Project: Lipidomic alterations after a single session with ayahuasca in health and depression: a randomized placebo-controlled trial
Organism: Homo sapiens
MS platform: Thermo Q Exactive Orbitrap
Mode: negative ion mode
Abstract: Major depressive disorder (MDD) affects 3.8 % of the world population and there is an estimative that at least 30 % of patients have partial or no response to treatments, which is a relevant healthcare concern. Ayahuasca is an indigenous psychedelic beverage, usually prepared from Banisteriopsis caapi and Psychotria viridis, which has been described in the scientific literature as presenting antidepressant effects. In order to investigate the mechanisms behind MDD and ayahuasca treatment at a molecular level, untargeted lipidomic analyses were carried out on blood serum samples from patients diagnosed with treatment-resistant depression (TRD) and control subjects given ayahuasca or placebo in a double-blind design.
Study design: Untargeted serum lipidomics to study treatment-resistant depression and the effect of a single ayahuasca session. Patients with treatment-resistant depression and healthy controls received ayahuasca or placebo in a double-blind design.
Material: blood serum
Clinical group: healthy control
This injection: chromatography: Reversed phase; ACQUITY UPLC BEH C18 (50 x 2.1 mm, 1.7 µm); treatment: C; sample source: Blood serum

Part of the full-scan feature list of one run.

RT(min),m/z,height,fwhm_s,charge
1.68,139.0070,1.2e5,6,-
1.68,241.1445,9.8e4,7,-
1.69,300.9120,1.0e5,17,-
1.70,494.8277,1.1e5,25,-
1.70,442.8664,9.5e4,41,-
1.70,194.9058,9.1e4,47,-
1.71,188.8975,2.1e5,51,-
1.71,457.2355,1.6e5,6,-
1.71,512.8382,1.4e5,11,-
1.71,220.1188,1.4e5,8,-
1.71,654.8078,8.8e4,44,-
1.73,433.9550,1.6e5,47,-
1.73,236.9530,1.1e5,29,-
1.73,125.9001,9.8e4,6,-
1.75,435.8607,1.4e5,20,-
1.75,436.8581,8.6e4,20,-
1.76,307.9930,2.2e5,63,-
1.76,130.9922,1.8e5,10,-
1.76,393.9043,1.5e5,49,-
1.76,125.0431,1.4e5,13,-
1.76,304.9641,1.4e5,64,-
1.76,248.0799,9.8e4,18,-
1.77,352.9286,8.6e4,21,-
1.79,209.9689,5.4e5,52,-
1.80,561.3071,1.5e5,6,-
1.80,442.2655,1.1e5,18,-
1.81,364.8890,4.2e5,27,1
1.81,293.8910,3.5e5,54,-
1.81,469.8853,1.7e5,21,-
1.81,146.9599,1.6e5,13,-
1.82,148.9700,3.1e5,54,-
1.82,469.2839,3.1e5,56,-
1.82,294.8882,2.2e5,54,-
1.82,546.2590,1.7e5,46,-
1.82,144.0275,1.2e5,3,-
1.82,433.2354,9.9e4,6,-
1.82,336.8936,9.3e4,26,-
1.82,301.0775,8.7e4,16,-
1.84,375.8938,2.0e5,66,-
1.84,371.8681,1.7e5,27,-
1.84,190.8945,1.4e5,51,-
1.84,372.8652,1.3e5,28,-
1.84,572.8050,1.2e5,21,-
1.84,543.2840,9.4e4,19,-
1.85,172.9500,9.6e4,5,-
1.86,147.9629,2.1e5,55,-
1.87,197.9631,3.6e5,4,-
1.87,238.9938,1.6e5,12,-
1.87,284.9904,1.2e5,7,-
1.87,299.1498,9.3e4,55,-
1.89,420.9095,9.6e4,7,-
1.90,582.9187,4.0e5,6,-
1.90,129.9758,4.0e5,5,-
1.90,496.8900,2.9e5,10,-
1.90,560.9371,1.7e5,6,-
1.90,426.9328,1.3e5,6,-
1.90,600.8741,1.2e5,4,-
1.90,413.0025,1.2e5,4,-
1.90,518.8714,1.1e5,7,-
1.90,331.0000,1.1e5,6,-
1.90,183.0047,9.4e4,40,-
1.90,249.1495,9.3e4,42,-
1.91,444.9844,5.4e5,4,-
1.91,574.9930,5.3e5,3,-
1.91,686.9583,4.6e5,4,-
1.91,118.9695,3.9e5,8,-
1.91,526.9873,3.8e5,4,-
1.91,545.0152,3.6e5,5,-
1.91,664.9221,3.1e5,4,-
1.91,627.0180,2.7e5,4,-
1.91,256.9578,2.6e5,11,-
1.91,656.9965,2.5e5,4,-
1.91,364.9511,2.3e5,7,-
1.91,522.8973,2.1e5,5,-
1.91,446.9816,2.0e5,4,-
1.91,273.1343,1.9e5,5,-
1.91,297.0079,1.8e5,10,-
1.91,537.3467,1.8e5,5,-
1.91,660.8414,1.8e5,6,-
1.91,440.9979,1.8e5,4,-
1.91,389.0763,1.6e5,7,-
1.91,415.2335,1.6e5,6,-
1.91,318.0365,1.6e5,4,-
1.91,664.9763,1.5e5,3,-
1.91,164.9570,1.5e5,4,-
1.91,276.9915,1.4e5,5,-
1.91,365.0315,1.3e5,5,-
1.91,112.0016,1.2e5,27,-
1.91,590.9395,1.2e5,4,-
1.91,271.1186,1.2e5,4,-
1.91,359.1710,1.1e5,12,-
1.91,401.2181,1.0e5,13,-
1.91,331.1761,1.0e5,13,-
1.91,113.0608,1.0e5,52,-
1.92,509.0211,5.4e5,4,-
1.92,200.9451,5.3e5,9,-
1.92,280.9786,4.8e5,5,-
1.92,797.0419,4.7e5,4,-
1.92,181.0093,4.6e5,6,-
1.92,255.9602,3.6e5,11,-
1.92,390.0006,3.5e5,4,-
1.92,701.0219,3.5e5,4,-
1.92,582.9726,3.1e5,5,-
1.92,410.9871,2.9e5,6,-
1.92,492.9900,2.7e5,4,-
1.92,446.9543,2.2e5,6,-
1.92,364.9784,2.2e5,5,-
1.92,371.1702,2.1e5,4,-
1.92,649.0088,1.9e5,4,-
1.92,608.9905,1.9e5,4,-
1.92,314.9820,1.9e5,14,-
1.92,198.9754,1.9e5,6,-
1.92,282.9756,1.7e5,4,-
1.92,194.9885,1.7e5,7,-
1.92,313.1653,1.7e5,6,-
1.92,225.9943,1.7e5,4,-
1.92,283.0286,1.6e5,7,-
1.92,155.0323,1.6e5,4,-
1.92,709.0226,1.6e5,3,-
1.92,301.2171,1.5e5,5,-
1.92,528.9568,1.5e5,4,-
1.92,431.2282,1.5e5,3,-
1.92,746.9248,1.4e5,4,-
1.92,300.0093,1.3e5,9,-
1.92,171.0274,1.2e5,9,-
1.92,197.0794,1.1e5,4,-
1.92,495.0066,1.0e5,3,-
1.92,348.9658,9.6e4,4,-
1.92,660.8951,9.5e4,6,-
1.92,277.9427,9.4e4,7,-
1.92,307.9973,9.4e4,3,-
1.92,329.1603,8.7e4,62,-
1.92,258.9323,8.5e4,4,-
1.93,194.9397,2.9e5,10,-
1.93,440.8944,1.9e5,7,-
1.93,176.9836,1.6e5,8,-
1.93,331.1395,1.5e5,7,-
1.93,327.0002,1.5e5,7,-
1.93,124.0014,1.3e5,3,-
1.93,388.9839,1.3e5,6,-
1.93,183.0636,1.2e5,5,-
1.93,398.9273,1.1e5,10,-
1.93,366.9931,1.0e5,10,-
1.93,547.3105,9.8e4,7,-
1.95,336.9097,4.7e5,13,1
1.95,419.9127,1.8e5,7,-
1.95,337.2357,1.3e5,6,-
1.95,374.9198,1.1e5,4,-
1.95,404.9509,1.1e5,7,-
1.95,301.1291,1.1e5,7,-
1.96,414.8868,5.1e5,28,-
1.96,578.8926,1.8e5,8,-
1.96,240.9453,1.5e5,96,-
1.96,616.8230,9.5e4,4,-
1.97,230.0281,1.9e5,8,-
1.97,556.8565,1.6e5,13,-
1.97,231.1754,1.2e5,3,-
1.98,197.9631,3.6e5,6,-
1.98,174.0019,1.5e5,4,-
2.00,121.9441,5.3e5,113,-
2.00,144.0276,2.7e5,6,-
2.00,147.9629,2.0e5,89,-
2.00,183.0330,9.2e4,12,-
2.01,137.0275,3.8e5,123,-
2.01,475.8536,8.8e4,41,-
2.02,241.1808,9.1e4,94,-
2.02,147.0131,8.5e4,38,-
2.03,287.0444,9.2e4,8,-
2.05,114.9363,1.3e5,68,-
2.05,247.1701,1.1e5,6,-
2.06,314.8732,1.2e5,75,-
2.06,146.9179,9.6e4,15,-
2.07,144.0277,1.8e5,18,-
2.08,175.0975,9.0e4,24,-
2.11,141.0628,1.4e5,5,-
2.12,140.9721,1.9e5,8,-
2.14,156.9514,1.1e5,100,-
2.14,300.9121,1.1e5,21,-
2.16,330.9558,1.7e5,46,-
2.16,309.2048,1.2e5,5,-
2.16,274.8792,1.1e5,13,-
2.16,172.9509,8.7e4,23,-
2.17,654.8081,1.2e5,75,-
2.17,323.1896,9.2e4,4,-
2.23,512.8383,1.5e5,12,-
2.23,409.2361,1.2e5,4,-
2.23,470.8277,1.0e5,10,-
2.24,140.9735,1.6e5,17,-
2.24,172.9500,1.0e5,34,-
2.24,125.9000,1.0e5,34,-
2.24,187.1339,1.0e5,101,-
2.25,817.5785,9.2e4,34,-
2.27,141.0112,3.1e5,16,-
2.28,330.9016,2.2e5,10,-
2.28,140.9719,1.7e5,7,-
2.28,402.9999,1.1e5,9,-
2.28,537.3463,8.9e4,19,-
2.29,142.9751,1.6e5,6,-
2.30,412.9047,2.0e5,9,-
2.30,162.9398,1.6e5,6,-
